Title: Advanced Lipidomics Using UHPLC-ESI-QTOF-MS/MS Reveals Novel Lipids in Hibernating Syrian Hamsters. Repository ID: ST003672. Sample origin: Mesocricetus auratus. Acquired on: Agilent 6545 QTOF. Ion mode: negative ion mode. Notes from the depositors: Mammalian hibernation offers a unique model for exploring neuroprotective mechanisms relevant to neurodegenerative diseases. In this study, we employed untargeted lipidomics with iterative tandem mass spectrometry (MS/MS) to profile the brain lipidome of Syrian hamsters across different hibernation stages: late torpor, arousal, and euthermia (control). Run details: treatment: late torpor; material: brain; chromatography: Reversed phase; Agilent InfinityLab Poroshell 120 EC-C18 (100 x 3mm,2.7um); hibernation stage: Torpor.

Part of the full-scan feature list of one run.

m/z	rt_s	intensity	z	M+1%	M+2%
699.588	724	5.4e3	-	-	-
713.572	724	3.7e4	1	44	12
367.357	724	1.3e4	-	-	-
706.634	724	9.2e3	1	43	15
778.602	724	6.8e3	-	-	-
651.604	725	1.7e4	1	47	10
840.691	725	6.9e3	1	59	16
814.679	725	3.3e5	1	52	12
874.700	725	1.0e5	1	47	13
877.674	725	8.0e4	1	47	13
850.654	725	6.6e4	1	50	-
451.451	725	2.7e4	1	35	6
956.703	725	2.7e4	1	51	21
928.670	725	1.6e4	1	52	17
853.657	725	1.1e4	-	-	-
705.567	725	1.0e4	-	-	-
1038.706	725	8.6e3	1	49	19
896.680	725	8.5e3	1	60	24
974.660	725	5.4e3	1	72	-
852.691	726	5.4e4	1	48	14
838.594	726	3.7e4	1	48	13
731.582	726	1.5e4	1	47	13
920.597	726	1.2e4	1	50	-
915.689	726	8.5e3	1	62	27
946.616	726	7.3e3	1	58	23
756.591	726	2.0e5	1	43	10
1584.276	726	2.0e4	1	100	51
912.713	726	1.1e4	1	51	27
1610.290	726	7.3e3	1	98	48
1110.948	726	6.9e3	1	69	27
1654.361	726	6.7e3	1	108	58
826.679	727	1.5e6	1	52	15
886.700	727	3.2e5	1	56	15
889.675	727	3.1e5	1	48	12
862.655	727	2.0e5	1	49	39
968.702	727	9.2e4	1	55	15
782.606	727	7.4e4	1	43	11
940.670	727	5.5e4	1	52	15
908.680	727	3.6e4	1	52	-
687.556	727	2.3e4	1	42	-
1050.704	727	2.2e4	1	54	18
986.660	727	1.9e4	1	69	27
958.628	727	1.5e4	1	64	24
990.682	727	1.3e4	1	59	23
910.699	727	8.3e3	1	50	-
1104.868	727	5.4e3	1	73	48
864.610	727	1.4e4	1	53	17
1072.686	727	1.3e4	1	57	-
637.540	727	1.2e4	1	44	-
775.612	728	3.5e4	1	55	26
655.551	728	6.0e4	1	36	-
663.556	728	2.9e4	1	40	10
858.703	729	1.6e4	1	57	19
861.678	729	5.5e3	-	-	-
981.019	729	1.1e5	-	-	-
657.523	729	1.4e4	1	44	39
277.183	729	8.2e3	1	19	-
668.617	729	5.8e3	1	53	-
681.568	730	2.0e5	-	-	-
896.718	730	8.3e3	1	60	18
873.680	730	3.1e4	1	49	18
638.608	730	8.4e3	1	39	-
924.674	730	6.4e3	1	54	20
870.704	731	1.9e5	1	51	13
810.682	731	4.1e4	1	50	13
846.659	731	3.5e4	1	52	44
952.706	731	1.9e4	1	57	16
1034.709	731	7.9e3	1	60	21
706.637	731	1.8e6	1	44	11
709.611	731	2.5e5	1	44	9
682.590	731	1.3e5	1	69	40
760.607	731	8.0e4	1	42	10
646.614	731	4.6e4	1	40	10
778.576	731	1.1e4	1	56	-
806.596	731	1.1e4	-	-	-
730.645	731	8.5e3	1	53	-
712.640	731	7.5e3	1	47	-
930.885	731	6.8e3	1	59	22
902.853	731	6.1e3	1	66	-
680.620	732	2.2e5	1	44	-
656.573	732	1.5e4	1	44	34
734.591	732	9.7e3	1	44	-
620.598	732	5.8e3	1	46	-
854.708	732	9.8e3	1	53	16
828.695	733	6.0e5	1	51	13
888.715	733	1.5e5	1	53	15
891.690	733	1.5e5	1	51	12
864.670	733	1.3e5	1	50	39
970.717	733	5.3e4	1	55	17
942.685	733	2.4e4	1	49	15
1052.720	733	1.9e4	1	55	19
910.695	733	1.7e4	1	60	17
1074.702	733	1.3e4	1	61	22
992.698	733	9.3e3	1	59	19
988.676	733	7.8e3	1	66	-
960.643	733	6.2e3	1	65	30
831.656	734	4.0e4	1	43	13
857.671	734	1.5e4	1	50	16
807.604	734	7.3e3	-	-	-
555.513	734	7.3e3	1	43	-
840.693	734	3.5e4	1	56	14
834.632	734	1.1e4	1	55	19
876.672	734	9.9e3	1	54	42
903.689	734	8.8e3	1	55	16
900.714	734	7.8e3	1	61	23
796.622	734	5.7e3	1	51	17
770.606	735	7.2e3	1	46	-
395.388	735	1.1e4	-	-	-
872.720	737	1.3e5	1	53	14
875.695	737	3.9e4	1	48	15
848.674	737	3.7e4	1	53	41
812.698	737	2.6e4	1	55	16
954.721	737	1.2e4	1	56	21
926.691	737	8.1e3	1	47	38
964.773	737	6.6e3	1	59	22
465.466	737	1.9e4	1	33	6
708.651	738	9.0e4	1	44	10
711.625	738	1.7e4	1	43	11
684.606	738	8.1e3	-	-	-
762.622	738	6.6e3	1	47	14
682.634	738	2.9e4	1	44	12
685.609	738	8.4e3	1	56	18
715.588	739	2.2e4	1	47	39
720.651	739	3.3e4	1	51	14
723.625	739	8.3e3	-	-	-
409.404	739	5.7e3	-	-	-
726.661	740	2.0e4	1	42	12
729.635	740	5.6e3	1	50	-
694.635	740	6.8e4	1	42	14
697.610	740	1.6e4	1	47	15
670.590	740	7.2e3	1	54	42
842.708	741	1.1e4	1	54	18
784.622	742	2.9e4	1	47	13
854.708	742	1.7e4	1	50	15
810.637	742	1.2e4	1	51	13
866.624	742	7.6e3	1	53	14
758.606	742	5.8e3	1	58	-
691.588	744	3.9e4	1	39	11
665.572	744	2.3e4	1	47	13
709.598	746	4.3e4	1	49	12
683.582	746	2.5e4	1	50	14
735.613	746	8.2e3	1	48	-
685.554	746	5.9e3	1	52	51
696.650	747	9.9e3	1	44	10
734.666	748	1.0e4	1	44	21
992.804	748	7.1e3	1	69	24
666.639	748	8.5e3	1	42	-
966.788	748	5.7e3	1	64	24
479.482	749	1.9e4	1	35	6
708.651	749	1.2e5	1	43	13
711.625	749	2.3e4	1	48	10
684.604	749	1.3e4	1	41	38
762.622	749	6.9e3	1	52	12
856.724	749	5.5e3	1	54	22
740.676	749	5.4e3	1	53	17
859.687	750	6.3e3	1	47	19
778.590	753	1.0e4	1	54	-
710.666	757	1.5e4	1	44	13
754.692	758	8.1e3	1	54	18
493.498	761	9.4e3	1	36	8
719.618	761	1.3e4	1	42	-
693.603	762	2.2e4	1	48	15
737.629	764	1.1e4	1	52	16
711.614	764	7.1e3	1	53	17
890.701	768	5.3e3	1	70	22
507.513	773	8.4e3	1	33	9
738.697	776	7.8e3	1	46	14
782.723	777	9.4e3	1	45	13
766.728	799	5.9e3	1	60	16
810.754	799	5.6e3	1	54	18
996.010	815	6.9e3	-	-	-
890.817	823	6.4e3	1	65	21
325.183	849	1.8e4	-	-	-
255.232	849	1.4e5	-	-	-
311.167	872	1.6e4	-	-	-
982.020	875	1.7e4	-	-	-
236.077	960	6.1e3	-	-	-
339.199	1009	1.3e4	-	-	-
347.010	1074	9.4e3	-	-	-
101.933	1076	6.9e3	-	-	-
100.933	1076	6.3e4	-	-	-
141.016	1077	7.7e4	-	-	-
387.025	1077	2.0e4	1	11	-
469.027	1077	1.8e4	-	-	-
511.016	1077	1.6e4	1	13	-
593.019	1077	1.5e4	1	15	5
305.022	1077	1.3e4	-	-	-
799.012	1077	1.0e4	1	18	6
675.022	1077	9.7e3	1	20	8
841.001	1077	7.0e3	1	21	-
717.010	1078	6.2e3	1	23	6
429.013	1078	5.6e3	-	-	-
122.969	1080	6.0e4	-	-	-
127.055	1080	1.8e4	1	4	-
118.924	1081	9.2e4	-	-	-
119.924	1081	9.7e3	-	-	-
152.992	1082	1.1e4	-	-	-
151.995	1082	5.9e3	-	-	-
102.976	1083	2.2e4	-	-	-
